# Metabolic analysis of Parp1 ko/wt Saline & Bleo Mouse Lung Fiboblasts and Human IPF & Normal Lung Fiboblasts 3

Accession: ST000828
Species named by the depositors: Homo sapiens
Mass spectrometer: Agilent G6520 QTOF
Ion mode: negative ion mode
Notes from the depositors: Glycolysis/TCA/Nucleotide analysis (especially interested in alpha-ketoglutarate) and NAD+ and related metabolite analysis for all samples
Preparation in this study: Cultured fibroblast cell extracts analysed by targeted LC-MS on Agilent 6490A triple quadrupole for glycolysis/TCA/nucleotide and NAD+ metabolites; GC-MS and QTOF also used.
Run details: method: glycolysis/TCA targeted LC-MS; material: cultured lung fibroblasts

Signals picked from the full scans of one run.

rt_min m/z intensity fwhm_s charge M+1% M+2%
2.10 698.557 4.0e3 23 1 60 25
2.10 850.594 3.6e3 22 1 57 -
2.10 415.299 3.5e3 14 1 29 -
2.10 778.583 3.3e3 17 1 48 -
2.10 703.548 3.0e3 22 - - -
2.10 758.577 3.0e3 17 - - -
2.10 417.320 2.7e3 28 - - -
2.10 802.569 2.7e3 20 1 57 -
2.10 867.592 2.6e3 20 - - -
2.10 838.567 2.1e3 26 1 56 -
2.10 566.380 2.0e3 32 - - -
2.10 764.554 1.9e3 20 - - -
2.10 706.632 1.9e3 31 - - -
2.12 401.325 3.5e3 27 - - -
2.12 776.576 2.8e3 20 1 49 -
2.12 844.597 2.7e3 14 1 62 -
2.12 824.577 2.4e3 26 1 61 -
2.12 598.532 1.9e3 24 - - -
2.13 389.290 4.0e3 28 - - -
2.13 387.276 2.3e3 27 - - -
2.15 59.014 1.7e4 33 1 4 -
2.15 846.608 1.8e3 17 1 54 -
2.17 437.289 2.3e4 30 1 29 13
2.17 239.157 6.0e3 33 - - -
2.17 461.288 4.6e3 32 - - -
2.17 185.111 3.4e3 28 1 20 -
2.17 285.220 2.4e3 29 - - -
2.18 854.613 2.6e3 16 - - -
2.20 418.111 1.5e4 37 - - -
2.20 413.249 4.4e3 36 1 30 49
2.20 463.304 3.3e3 30 1 37 -
2.20 575.483 2.1e3 24 - - -
2.20 449.345 2.0e3 31 - - -
2.22 303.231 2.9e3 31 - - -
2.23 420.108 5.2e3 37 - - -
2.23 415.303 3.6e3 18 - - -
2.23 475.360 2.1e3 29 - - -
2.23 435.273 1.8e3 27 1 40 -
2.23 315.289 1.8e3 20 - - -
2.25 299.180 3.0e3 31 1 21 -
2.25 682.587 2.8e3 38 - - -
2.25 419.114 2.7e3 36 - - -
2.25 341.304 2.4e3 22 - - -
2.25 680.573 1.8e3 37 - - -
2.25 216.034 1.7e3 11 - - -
2.27 157.122 6.2e3 43 1 17 -
2.27 446.190 2.6e3 36 - - -
2.28 205.159 2.6e3 23 - - -
2.30 421.135 1.9e3 24 - - -
2.33 445.186 8.8e3 35 - - -
2.40 217.027 9.4e3 17 - - -
2.40 473.217 3.3e3 34 1 32 -
2.43 297.047 2.0e3 37 - - -
2.45 165.040 8.7e3 39 - - -
2.45 223.027 7.2e3 39 - - -
2.45 313.078 6.7e3 39 1 32 -
2.47 239.061 1.1e4 38 - - -
2.48 149.011 1.8e3 16 - - -
2.50 1033.986 3.6e3 81 1 26 -
2.50 240.060 2.6e3 36 - - -
2.50 691.974 2.4e3 71 - - -
2.52 121.029 4.5e4 17 1 8 -
2.53 123.044 9.8e4 18 1 9 1
2.53 199.076 2.3e4 11 1 15 -
2.53 93.034 3.6e3 15 - - -
2.53 105.034 2.2e3 21 - - -
2.55 581.957 3.8e3 22 - - -
2.57 151.049 3.6e3 13 - - -
2.57 715.972 2.3e3 20 - - -
2.57 415.247 1.7e3 8 1 27 -
2.58 409.309 2.1e4 7 1 30 7
2.58 939.999 1.4e4 18 1 19 -
2.58 727.992 1.4e4 25 1 16 2
2.58 281.052 3.0e3 39 - - -
2.58 261.060 2.6e3 10 - - -
2.60 955.972 3.7e5 22 1 19 34
2.60 119.036 2.3e5 28 1 7 -
2.60 996.010 1.6e5 42 1 21 4
2.60 966.996 1.5e4 44 1 19 -
2.60 982.995 1.4e4 44 1 22 -
2.60 855.976 1.1e4 22 1 21 33
2.60 896.015 5.2e3 22 1 24 -
2.60 794.546 2.7e3 9 - - -
2.60 768.528 2.7e3 7 - - -
2.60 755.983 2.6e3 21 1 21 40
2.60 1005.971 2.5e3 28 - - -
2.60 293.054 2.0e3 15 - - -
2.60 780.564 1.9e3 18 1 42 41
2.62 827.986 4.3e3 22 - - -
2.62 235.179 2.2e3 13 - - -
2.62 150.933 1.9e3 18 - - -
2.63 737.534 6.0e3 12 - - -
2.63 239.069 4.0e3 4 - - -
2.65 229.086 8.3e4 10 1 15 2
2.65 734.533 1.5e4 10 1 49 51
2.65 335.127 4.1e3 11 1 32 -
2.65 698.561 3.4e3 5 - - -
2.65 758.576 2.7e3 6 1 61 -
2.67 153.055 4.4e4 20 1 9 2
2.67 761.579 9.0e3 8 1 52 27
